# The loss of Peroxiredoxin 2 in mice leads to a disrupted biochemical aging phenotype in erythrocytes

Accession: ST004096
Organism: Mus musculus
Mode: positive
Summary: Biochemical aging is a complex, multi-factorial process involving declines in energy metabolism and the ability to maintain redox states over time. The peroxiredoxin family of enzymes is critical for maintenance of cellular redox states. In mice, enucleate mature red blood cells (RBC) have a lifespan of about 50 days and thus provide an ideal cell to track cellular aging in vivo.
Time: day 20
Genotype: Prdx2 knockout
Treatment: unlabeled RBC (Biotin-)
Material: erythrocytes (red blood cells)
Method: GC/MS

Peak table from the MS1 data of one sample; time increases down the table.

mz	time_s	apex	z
329.0	885	2.0e5	-
324.0	885	7.3e4	-
280.3	886	1.6e5	-
340.2	886	7.8e4	-
70.5	886	7.4e4	-
144.7	886	9.3e4	-
401.1	887	1.1e5	-
77.9	887	7.7e4	-
325.9	888	9.1e4	-
72.4	888	2.9e5	-
177.3	888	7.0e4	-
204.3	888	1.1e5	-
195.2	888	6.6e4	-
430.9	888	7.6e4	-
220.6	888	7.1e4	-
83.1	888	7.0e4	-
206.2	889	3.1e5	-
280.3	889	1.3e5	-
135.3	889	7.8e4	-
266.6	889	9.3e4	-
190.2	889	8.4e4	-
115.3	889	6.9e4	-
299.2	890	9.9e4	-
97.1	890	9.9e4	-
339.0	890	8.2e4	-
91.1	890	7.1e4	-
329.6	890	8.6e4	-
279.9	890	7.3e4	-
326.8	891	1.2e5	-
279.1	891	6.9e4	-
295.3	891	6.6e4	-
92.7	891	7.3e4	-
134.4	892	9.2e4	-
210.1	892	8.5e4	-
94.8	892	7.5e4	-
96.9	892	1.0e5	-
132.4	892	1.1e5	-
354.7	892	7.6e4	-
146.3	892	6.5e4	-
203.3	892	7.4e4	-
95.8	893	1.5e5	-
326.3	893	1.0e5	-
248.9	893	9.0e4	-
265.2	893	1.1e5	-
430.1	893	8.4e4	-
429.2	893	1.8e5	-
118.3	893	6.4e4	-
118.9	893	8.3e4	-
356.3	893	8.0e4	-
327.7	894	7.6e4	-
204.2	894	1.1e5	-
93.1	894	7.8e4	-
401.2	894	6.9e4	-
189.1	894	6.5e4	-
149.3	894	9.0e4	-
72.0	895	8.7e4	-
176.8	895	9.4e4	-
266.2	895	8.0e4	-
279.3	895	7.0e4	-
76.7	895	6.4e4	-
325.9	895	7.4e4	-
77.3	895	9.7e4	-
249.1	895	8.4e4	-
129.2	895	8.0e4	-
119.2	895	6.5e4	-
59.2	896	7.9e4	-
340.5	896	1.2e5	-
103.1	896	7.2e4	-
357.2	896	6.6e4	-
204.7	896	1.0e5	-
80.8	896	8.3e4	-
149.1	897	1.1e5	-
355.6	897	7.0e4	-
430.1	897	6.4e4	-
192.6	897	1.6e5	-
220.6	897	1.4e5	-
266.7	897	1.1e5	-
194.1	897	6.4e4	-
130.6	897	6.5e4	-
132.2	898	8.4e4	-
131.2	898	7.2e4	-
134.2	898	8.6e4	-
221.3	898	1.3e5	-
205.9	899	1.4e5	-
129.2	899	9.3e4	-
103.1	899	7.6e4	-
295.1	899	6.7e4	-
430.1	899	6.5e4	-
119.0	899	1.1e5	-
205.1	899	1.4e5	-
121.1	899	9.4e4	-
204.0	899	6.4e4	-
343.1	899	1.9e5	-
326.5	899	9.6e4	-
161.0	899	7.1e4	-
129.0	900	2.2e5	-
57.1	900	8.1e4	-
115.1	900	6.7e4	-
163.1	900	6.6e4	-
255.1	900	6.5e4	-
210.1	900	8.2e4	-
119.2	900	7.5e4	-
219.3	900	6.6e4	-
146.4	900	1.6e5	-
95.1	900	1.5e5	-
89.0	900	9.7e4	-
145.2	900	9.6e4	-
179.1	900	6.7e4	-
117.1	900	9.5e4	-
190.2	901	8.3e4	-
72.3	901	2.5e5	-
279.9	901	7.5e4	-
280.5	902	1.9e5	-
284.2	902	9.1e4	-
248.8	902	8.1e4	-
116.7	902	7.1e4	-
205.9	902	2.6e5	-
324.7	902	1.0e5	-
221.2	903	2.3e5	-
415.1	903	8.2e4	-
57.3	903	6.5e4	-
190.2	903	8.4e4	-
356.0	904	8.3e4	-
204.1	904	8.7e4	-
253.0	904	7.3e4	-
340.0	904	8.3e4	-
325.4	905	8.2e4	-
59.1	905	7.3e4	-
72.3	905	2.7e5	-
343.5	905	6.6e4	-
503.0	905	6.6e4	1
146.5	905	1.4e5	-
326.0	905	9.8e4	-
55.1	905	7.6e4	-
269.1	905	7.0e4	-
204.7	906	9.1e4	-
95.3	906	8.9e4	-
69.2	906	7.4e4	-
97.2	907	8.4e4	-
340.7	907	1.9e5	-
280.4	907	1.8e5	-
163.1	907	7.1e4	-
329.2	907	6.6e4	1
266.6	907	1.0e5	-
251.1	907	8.2e4	-
118.6	907	7.6e4	-
133.4	907	7.6e4	-
131.1	907	8.4e4	-
327.2	908	1.3e5	-
192.2	908	1.3e5	-
203.9	908	6.5e4	-
205.2	908	1.5e5	-
116.9	908	7.9e4	-
146.4	908	8.9e4	-
249.1	908	7.4e4	-
299.1	908	7.4e4	-
95.0	909	8.3e4	-
133.0	909	2.3e5	-
131.9	909	1.1e5	-
430.2	909	8.3e4	-
96.8	909	6.5e4	-
190.5	910	1.2e5	-
399.1	910	7.3e4	-
55.1	910	7.6e4	-
163.0	910	6.4e4	-
325.0	911	1.7e5	-
279.3	911	8.5e4	-
145.1	911	7.1e4	-
89.1	911	6.7e4	-
221.4	911	1.2e5	-
146.0	911	9.0e4	-
91.1	911	6.5e4	-
135.1	912	1.3e5	-
343.0	912	1.1e5	-
189.3	912	8.4e4	-
203.9	912	7.7e4	-
72.0	912	9.7e4	-
327.0	912	1.7e5	-
251.1	912	7.2e4	-
134.6	913	8.0e4	-
117.1	913	9.8e4	-
204.4	913	6.7e4	-
132.5	913	1.1e5	-
253.2	914	7.5e4	-
219.2	914	6.7e4	-
430.3	914	8.1e4	-
357.2	914	6.9e4	-
96.6	914	1.3e5	-
97.1	915	7.0e4	-
205.5	915	1.4e5	-
356.1	915	8.8e4	-
190.2	915	8.0e4	-
103.0	915	9.4e4	-
146.5	916	1.6e5	-
266.7	916	1.2e5	-
134.0	916	7.5e4	-
340.5	916	1.7e5	-
328.0	916	6.7e4	-
325.0	917	1.9e5	-
132.6	917	1.3e5	-
